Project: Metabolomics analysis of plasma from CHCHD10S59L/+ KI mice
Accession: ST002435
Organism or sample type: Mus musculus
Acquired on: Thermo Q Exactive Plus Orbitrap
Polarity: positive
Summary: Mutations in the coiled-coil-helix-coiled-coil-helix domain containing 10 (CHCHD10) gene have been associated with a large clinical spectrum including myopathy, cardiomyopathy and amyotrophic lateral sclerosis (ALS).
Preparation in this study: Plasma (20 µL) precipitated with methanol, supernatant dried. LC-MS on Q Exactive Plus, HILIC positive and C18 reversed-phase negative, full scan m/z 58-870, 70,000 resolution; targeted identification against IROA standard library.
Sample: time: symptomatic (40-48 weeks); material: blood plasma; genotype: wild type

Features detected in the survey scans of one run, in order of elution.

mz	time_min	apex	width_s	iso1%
105.111	16.41	2.8e5	4	-
336.088	16.42	1.0e6	5	9
296.067	16.42	3.8e5	4	-
358.036	16.42	2.6e5	5	-
280.093	16.42	1.1e6	3	9
515.214	16.42	5.7e5	3	17
125.000	16.42	4.7e5	3	-
744.207	16.42	2.3e5	2	30
487.102	16.42	2.3e5	4	-
141.959	16.43	7.3e5	77	-
184.074	16.43	5.0e5	5	9
357.028	16.43	2.3e5	5	-
60.045	16.43	4.0e5	14	-
136.112	16.44	3.4e5	194	-
149.024	16.45	3.5e5	178	-
61.041	16.46	5.7e5	1	-
113.964	16.46	3.7e5	19	-
72.082	16.46	3.6e5	5	-
195.123	16.46	3.1e5	402	-
198.124	16.47	1.3e6	5	10
527.851	16.47	6.6e5	302	37
504.835	16.47	6.2e5	312	35
154.134	16.47	5.0e5	5	-
486.824	16.47	4.4e5	292	-
83.061	16.51	1.1e6	69	-
112.076	16.54	5.3e5	76	-
74.061	16.55	5.5e5	80	-
70.066	16.55	3.6e5	44	-
72.082	16.55	3.4e5	5	-
124.087	16.55	2.9e5	85	-
60.045	16.59	3.7e5	3	-
72.082	16.60	3.2e5	12	-
60.045	16.66	3.8e5	3	-
113.964	16.75	3.1e5	3	-
102.092	16.83	3.4e5	60	-
60.045	16.87	4.2e5	15	-
104.071	16.97	2.5e5	57	-
162.113	16.98	2.9e5	3	-
303.885	16.98	2.6e5	3	-
494.813	16.98	2.4e5	3	17
